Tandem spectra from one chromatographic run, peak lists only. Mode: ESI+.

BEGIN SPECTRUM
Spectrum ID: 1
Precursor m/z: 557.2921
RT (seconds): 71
         m/z     Relative
      70.066            6
     143.118           16
     169.100            4
     171.112           41
     242.151           49
     243.154            8
     245.113          100
     246.113           10
     270.143            4
     313.183            8
     316.151            7
END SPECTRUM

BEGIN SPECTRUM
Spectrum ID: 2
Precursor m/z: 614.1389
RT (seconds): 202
         m/z     Relative
     325.070           38
     337.073           29
     355.081           29
     379.081           28
     391.079           13
     399.039           19
     409.090           15
     411.043           22
     421.092           17
     427.103           13
     429.049           51
     439.100           24
     441.049           40
     447.059           21
     457.114           45
     459.059           44
     471.061           36
     479.093           26
     481.114           15
     497.107           45
     509.105           25
     513.069           15
     527.117           16
     531.081           42
     543.078           22
     581.127           34
     599.138          100
     600.141           21
END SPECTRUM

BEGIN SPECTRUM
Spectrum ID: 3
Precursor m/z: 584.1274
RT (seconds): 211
         m/z     Relative
     325.070           35
     337.068           37
     355.082           21
     379.082           48
     391.082           43
     399.039           21
     409.092           69
     410.095           21
     411.040           26
     427.103           29
     429.048           51
     441.051           51
     442.051           21
     449.087           20
     459.060           80
     460.063           16
     467.095           29
     471.063           32
     479.095           17
     483.060           24
     497.107           25
     501.070           24
     511.126           25
     527.117           22
     529.137           17
     543.083           16
     551.115           33
     569.126          100
END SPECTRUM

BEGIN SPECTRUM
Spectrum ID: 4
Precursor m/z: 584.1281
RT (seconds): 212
         m/z     Relative
     325.074           19
     337.070           28
     355.084           35
     379.081           40
     391.084           27
     399.042           33
     409.096           66
     411.041           40
     427.103           41
     429.050           45
     441.049           55
     445.106           20
     447.061           18
     449.080           19
     459.060           71
     467.092           32
     471.060           41
     479.092           25
     483.061           32
     493.116           27
     497.102           37
     501.068           26
     509.105           27
     511.122           30
     527.116           22
     551.120           35
     569.129          100
     570.130           30
END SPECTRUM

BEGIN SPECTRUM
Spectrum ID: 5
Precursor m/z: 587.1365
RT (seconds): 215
         m/z     Relative
     325.071           12
     337.074           16
     355.079            9
     379.082           17
     391.084           21
     399.040           11
     409.091           30
     411.041           12
     417.051            9
     427.104           12
     429.049           25
     441.048           14
     459.061           24
     467.097           24
     471.061           16
     479.092           14
     481.113            8
     483.061            9
     497.107           21
     501.074           12
     509.105           11
     511.126           13
     527.119           18
     533.105            8
     551.117           25
     569.128           68
     570.134           17
     587.135          100
END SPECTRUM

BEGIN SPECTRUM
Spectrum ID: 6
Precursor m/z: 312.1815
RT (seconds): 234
         m/z     Relative
      81.070            8
      95.086           16
      96.088            4
     107.085            3
     110.022            4
     112.036            4
     114.022            4
     124.038            3
     128.033           11
     135.116           12
     137.132           73
     138.135            4
     140.033           13
     149.058           13
     152.037            6
     158.044           19
     170.048            4
     176.055           12
     188.052           10
     224.165            5
     238.143            5
     248.163            5
     252.158            5
     256.117            7
     262.182            4
     266.171            6
     284.187            4
     312.181          100
END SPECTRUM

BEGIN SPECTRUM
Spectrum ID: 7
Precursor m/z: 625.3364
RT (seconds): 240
         m/z     Relative
     477.988            5
     540.006           12
     558.018            4
     622.029          100
     623.031           27
END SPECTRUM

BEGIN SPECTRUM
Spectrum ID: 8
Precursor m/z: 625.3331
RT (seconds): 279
         m/z     Relative
     477.989            4
     540.005           10
     558.016            4
     622.028          100
     623.031           25
END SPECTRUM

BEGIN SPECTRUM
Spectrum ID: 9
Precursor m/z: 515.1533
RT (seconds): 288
         m/z     Relative
     145.026           19
     146.032            4
     149.058            5
     177.055          100
     178.059           11
     303.084            5
     305.079            3
     337.103            6
END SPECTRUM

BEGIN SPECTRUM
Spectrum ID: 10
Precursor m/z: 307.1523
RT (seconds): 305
         m/z     Relative
      62.355            3
     137.061           19
     138.062            4
     307.152          100
END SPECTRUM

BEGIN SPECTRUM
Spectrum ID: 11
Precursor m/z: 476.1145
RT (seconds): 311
         m/z     Relative
     145.028           57
     146.034           11
     149.064           12
     177.055          100
     178.062           16
     261.026            5
     269.032            8
     283.052            8
     287.045           17
     311.039            7
     419.067            6
     437.085            6
END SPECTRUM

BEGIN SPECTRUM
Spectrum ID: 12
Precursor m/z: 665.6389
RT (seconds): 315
         m/z     Relative
     133.031            3
     149.056            3
     177.053           23
     178.056            4
     325.107            6
     540.007            6
     622.027          100
     623.036           14
END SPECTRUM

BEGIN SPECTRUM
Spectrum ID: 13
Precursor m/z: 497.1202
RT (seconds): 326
         m/z     Relative
      89.037            4
     127.040            7
     145.029           39
     149.060            8
     177.055          100
     178.059           10
     251.032            4
     268.026            4
     269.036            5
     279.017            5
     287.046           11
     311.047           10
     321.095            4
     329.059            4
     437.079            4
END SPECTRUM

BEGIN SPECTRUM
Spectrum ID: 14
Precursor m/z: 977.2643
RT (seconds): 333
         m/z     Relative
     109.029            2
     145.028            2
     177.055           40
     178.059           10
     251.053            3
     303.086           11
     304.089            5
     343.077            6
     363.111            2
     445.110            3
     463.121            4
     515.154            6
     516.160            8
     517.162            5
     537.139            4
     555.148           54
     556.151           13
     557.156            4
     597.154            2
     974.754            2
     977.267          100
END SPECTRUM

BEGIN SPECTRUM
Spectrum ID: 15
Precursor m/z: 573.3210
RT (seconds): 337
         m/z     Relative
     179.143           11
     303.233           23
     304.236            5
     395.280          100
     396.283           26
     397.286            5
END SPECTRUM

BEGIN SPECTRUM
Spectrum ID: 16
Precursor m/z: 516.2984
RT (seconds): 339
         m/z     Relative
     123.082            4
     145.029            6
     177.055           22
     179.143            8
     303.232           49
     304.235           10
     383.151            7
     395.280          100
     396.284           27
     397.284            6
END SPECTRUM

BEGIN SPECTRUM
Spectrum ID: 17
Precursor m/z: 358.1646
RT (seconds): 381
         m/z     Relative
     112.990            8
     118.030            9
     131.002           40
     134.998            9
     147.032           18
     149.013           49
     156.037          100
     158.997           20
     161.013            8
     167.024           23
     170.998           10
     177.008           25
     189.008           11
     191.023           21
     195.019           10
     203.021            8
     209.034            9
     219.017           10
     221.033           10
     228.056           15
     237.026           12
     237.064           11
     277.141            9
     293.055           11
     311.065           21
     317.180           21
     335.188           15
     358.164           18
END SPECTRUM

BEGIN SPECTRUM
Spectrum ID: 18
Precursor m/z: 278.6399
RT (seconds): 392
         m/z     Relative
      86.096            8
     104.107           43
     112.992           26
     118.921           13
     125.000           31
     131.001           21
     131.049            5
     136.932           29
     139.029           14
     149.012           18
     154.941           23
     162.948           12
     163.016            6
     166.064            8
     167.027            5
     172.952           23
     180.956           20
     184.073          100
     185.078            5
     189.058            6
     190.963           21
     198.967           35
     199.971            4
     210.969           10
     216.979           26
     228.978           14
     240.101            9
     246.992            8
END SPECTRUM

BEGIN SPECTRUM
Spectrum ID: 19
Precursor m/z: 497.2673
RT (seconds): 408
         m/z     Relative
      97.028            3
     120.964            5
     121.099            3
     133.101            3
     136.932            3
     184.073            6
     195.003           10
     210.968            5
     228.978            5
     246.990            4
     261.221            3
     335.260            9
     337.205           15
     337.275           29
     338.210            3
     338.276            5
     377.267            6
     417.170            5
     439.221           11
     455.189           12
     456.194            3
     457.234           73
     458.235           15
     473.198          100
     474.201           29
     475.200            7
END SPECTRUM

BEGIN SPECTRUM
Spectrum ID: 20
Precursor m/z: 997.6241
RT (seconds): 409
         m/z     Relative
     104.107            6
     184.074           14
     502.329            3
     520.340          100
     521.343           28
     522.346            5
END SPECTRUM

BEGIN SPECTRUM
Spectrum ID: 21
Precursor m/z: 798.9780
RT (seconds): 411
         m/z     Relative
      86.097            5
     104.107          100
     105.109            6
     146.982            4
     184.073           12
     337.276            9
     371.178            5
     473.196            6
     483.249           43
     484.253           10
     502.258            5
     502.332           16
     503.338            6
     509.776           15
     510.277            6
     520.341           15
     521.348            3
     539.313           85
     539.813           42
     540.316           14
     540.819            5
     541.307            3
     542.322           40
     543.326            8
     558.286            4
     798.980           20
END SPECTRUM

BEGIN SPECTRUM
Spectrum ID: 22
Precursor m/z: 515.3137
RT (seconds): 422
         m/z     Relative
      86.096            4
     104.107           42
     146.982           17
     184.074            7
     313.274           23
     314.277            4
     459.248          100
     460.252           15
     478.329           13
     479.334            4
     485.777            5
     515.314            7
END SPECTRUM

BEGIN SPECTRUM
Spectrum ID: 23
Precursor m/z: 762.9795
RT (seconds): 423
         m/z     Relative
      86.096            3
     104.107          100
     105.111            8
     184.074           18
     313.277            8
     459.249           37
     460.252            6
     478.328           16
     479.338            5
     485.776            9
     486.276            7
     486.776            3
     496.341           13
     497.347            4
     510.357            4
     515.312           53
     515.813           32
     516.315           12
     516.813            3
     518.322           46
     519.324            8
     762.978           32
END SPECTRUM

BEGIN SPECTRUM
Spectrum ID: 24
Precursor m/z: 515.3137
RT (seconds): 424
         m/z     Relative
     104.107           40
     105.110            4
     146.981           15
     184.073           26
     313.274           24
     314.277            3
     459.247          100
     460.252           10
     478.331            8
     479.330            3
END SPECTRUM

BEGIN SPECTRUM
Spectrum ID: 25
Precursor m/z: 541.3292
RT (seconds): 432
         m/z     Relative
      86.097            4
     104.107           41
     146.981           15
     184.074            7
     339.223            3
     339.290           21
     340.293            4
     475.212            7
     485.264          100
     486.268           17
     504.279            3
     504.345           12
     505.352            4
     511.795            5
     512.292            3
     539.319           18
     541.328           11
END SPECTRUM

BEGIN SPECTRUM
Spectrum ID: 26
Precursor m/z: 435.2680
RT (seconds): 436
         m/z     Relative
      81.071            3
      95.085            4
      98.984            9
     121.102            6
     123.081            8
     135.118            4
     155.010            5
     179.143          100
     180.148           15
     263.235            5
     265.181           91
     266.183           20
     267.192            4
     303.238            3
     305.248            5
     321.243           97
     322.250           54
     323.256           27
     324.263           10
     337.270           24
     338.277            4
     417.264            4
END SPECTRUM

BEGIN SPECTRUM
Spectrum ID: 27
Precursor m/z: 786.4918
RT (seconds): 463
         m/z     Relative
     184.074          100
     185.077            6
     786.490           23
END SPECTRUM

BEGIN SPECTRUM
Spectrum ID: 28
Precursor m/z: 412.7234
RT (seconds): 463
         m/z     Relative
      86.097            7
      95.088            6
     104.107            4
     125.000           16
     162.950            4
     163.017           16
     181.019            4
     184.073           38
     216.977            6
     240.095           12
     279.127           10
     282.109            5
     297.137           13
     305.112           16
     306.103            4
     315.146            8
     323.118           84
     324.124           16
     341.128          100
     342.130           22
     359.130            4
     360.147            4
END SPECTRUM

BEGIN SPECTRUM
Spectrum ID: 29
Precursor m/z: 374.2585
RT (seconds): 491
         m/z     Relative
      81.071            5
      95.086           10
      97.101            4
     107.086            4
     109.102            8
     119.085            5
     121.102            5
     123.116            5
     131.001           27
     133.100            6
     135.117            4
     137.134            4
     149.012           34
     161.134            7
     167.022           14
     185.034            5
     197.120           12
     206.124            7
     223.050            4
     245.222            4
     263.238            8
     319.193           20
     337.205          100
     337.273            4
     338.208           22
     339.209            4
     355.216           12
     356.224            4
END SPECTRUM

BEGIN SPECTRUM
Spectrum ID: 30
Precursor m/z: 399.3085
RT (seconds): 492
         m/z     Relative
     123.080            4
     175.017            9
     179.143            5
     231.075            2
     249.185            3
     305.249           30
     306.252            6
     307.257            2
     323.264            2
     397.295            7
     399.309          100
END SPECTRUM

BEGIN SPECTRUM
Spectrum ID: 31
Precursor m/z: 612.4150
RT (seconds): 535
         m/z     Relative
     117.087            4
     505.340            5
     612.413          100
END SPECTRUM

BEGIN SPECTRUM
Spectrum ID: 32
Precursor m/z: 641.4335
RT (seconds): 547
         m/z     Relative
     117.086            4
     447.292            5
     505.335            4
     641.432          100
END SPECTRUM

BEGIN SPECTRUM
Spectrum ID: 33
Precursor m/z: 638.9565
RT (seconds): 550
         m/z     Relative
     249.151           33
     307.152           86
     337.271          100
     363.184           31
     447.294           32
     585.414           47
END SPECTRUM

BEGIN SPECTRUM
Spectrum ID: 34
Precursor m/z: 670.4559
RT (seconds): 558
         m/z     Relative
     117.090            4
     157.101            4
     447.292            5
     531.362            4
     575.503           10
     622.027           10
     623.041            4
     670.455          100
END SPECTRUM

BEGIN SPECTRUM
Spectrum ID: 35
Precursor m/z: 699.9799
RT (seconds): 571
         m/z     Relative
     117.091            6
     175.132            5
     599.510           10
     600.502           12
     699.976          100
END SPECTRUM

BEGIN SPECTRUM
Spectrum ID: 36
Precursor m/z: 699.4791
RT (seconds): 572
         m/z     Relative
     389.251            3
     447.289            4
     505.341            3
     563.383            4
     598.495            4
     599.511            8
     601.519            5
     699.475          100
END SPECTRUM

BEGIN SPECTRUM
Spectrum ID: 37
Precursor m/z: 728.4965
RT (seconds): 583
         m/z     Relative
     157.117            4
     215.141            4
     389.251            4
     447.295            4
     728.498          100
END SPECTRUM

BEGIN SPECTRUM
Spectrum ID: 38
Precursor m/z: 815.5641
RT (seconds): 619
         m/z     Relative
     117.090            2
     184.079            2
     186.128            2
     215.147            2
     286.819            2
     337.108            4
     389.255            4
     447.296            5
     505.340            2
     563.381            3
     621.409            2
     815.561          100
END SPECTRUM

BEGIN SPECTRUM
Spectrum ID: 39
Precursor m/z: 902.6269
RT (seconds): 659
         m/z     Relative
     117.093            2
     157.103            2
     175.135            3
     186.119            3
     447.286            3
     505.342            4
     563.375            5
     564.394            2
     621.414            3
     679.459            3
     737.510            2
     795.547            4
     902.622          100
END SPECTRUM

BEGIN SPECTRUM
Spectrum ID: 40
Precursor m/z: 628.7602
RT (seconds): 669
         m/z     Relative
     380.251            5
     447.287            6
     628.759          100
END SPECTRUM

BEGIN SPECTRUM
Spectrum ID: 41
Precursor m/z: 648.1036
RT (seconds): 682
         m/z     Relative
     438.289           12
     505.348            8
     621.421            7
     648.104          100
END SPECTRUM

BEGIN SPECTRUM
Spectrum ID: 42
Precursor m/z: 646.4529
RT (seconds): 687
         m/z     Relative
     117.091           63
     186.121           59
     331.206           76
     389.253          100
     409.272           82
     409.770           59
     410.268           52
     438.287           81
     438.791           74
     447.299           82
     505.334           74
     621.425           75
END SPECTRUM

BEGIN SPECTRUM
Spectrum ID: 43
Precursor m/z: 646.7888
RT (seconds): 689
         m/z     Relative
     186.121           57
     313.203           85
     351.221          100
     389.254           70
     423.261           55
     438.287           55
     447.294           92
     467.296           48
     467.815           54
     496.336           50
     496.831           54
     632.086           80
END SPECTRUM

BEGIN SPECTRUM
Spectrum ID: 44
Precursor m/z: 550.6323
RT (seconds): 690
         m/z     Relative
     550.567            4
     550.629          100
END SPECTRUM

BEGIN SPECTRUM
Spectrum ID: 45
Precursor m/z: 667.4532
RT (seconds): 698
         m/z     Relative
     158.962            4
     409.273            4
     447.301            4
     467.317            4
     496.328            4
     651.766            5
     667.452          100
END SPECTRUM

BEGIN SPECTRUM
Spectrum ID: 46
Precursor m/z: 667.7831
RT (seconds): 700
         m/z     Relative
     351.227            4
     359.202            3
     380.244            6
     389.260            3
     409.266            6
     417.250            3
     447.296            4
     475.283            3
     505.334            4
     554.365            4
     621.426            3
     651.433            4
     665.573            5
     667.788          100
END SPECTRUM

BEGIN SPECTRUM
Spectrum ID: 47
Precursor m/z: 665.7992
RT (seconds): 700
         m/z     Relative
     197.108           59
     342.222           48
     409.774           59
     417.250          100
     438.287           88
     467.811           69
     475.303           51
     496.331           60
     663.425           49
     663.468           61
END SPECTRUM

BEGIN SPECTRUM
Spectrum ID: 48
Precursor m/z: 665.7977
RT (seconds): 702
         m/z     Relative
     117.090           58
     186.124           50
     380.241           65
     409.766           48
     438.789           48
     447.296          100
     467.314           83
     475.297           50
     505.329           82
     525.869           48
     533.329           85
     649.406           61
     651.428           75
     651.770           81
END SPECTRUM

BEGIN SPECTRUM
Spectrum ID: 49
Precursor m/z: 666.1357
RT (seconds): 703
         m/z     Relative
     331.213           44
     365.108           41
     380.257           46
     389.260           55
     409.263           45
     409.766           41
     438.288           84
     447.300          100
     467.312           85
     475.288           51
     496.338           67
     505.343           56
     563.381           54
     621.414           88
     649.411           52
     651.429           52
     661.457           53
END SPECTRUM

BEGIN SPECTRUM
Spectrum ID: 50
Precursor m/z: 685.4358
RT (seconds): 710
         m/z     Relative
     685.436          100
END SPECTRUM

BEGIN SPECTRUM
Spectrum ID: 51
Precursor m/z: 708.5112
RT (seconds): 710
         m/z     Relative
     439.204           11
     495.266           50
     496.268           22
     551.330           99
     552.258            3
     552.332           40
     553.327            3
     607.390          100
     608.393           38
     609.405            8
     663.453           82
     664.457           31
     665.449            9
     686.113            4
     708.519            4
END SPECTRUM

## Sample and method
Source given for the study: food metagenome
MS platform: maXis
Study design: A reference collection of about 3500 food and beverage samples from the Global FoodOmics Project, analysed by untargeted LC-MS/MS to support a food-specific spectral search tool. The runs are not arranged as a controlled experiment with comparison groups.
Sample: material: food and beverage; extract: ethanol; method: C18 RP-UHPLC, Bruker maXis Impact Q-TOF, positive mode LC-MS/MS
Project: Global Foodomics dataset 3500
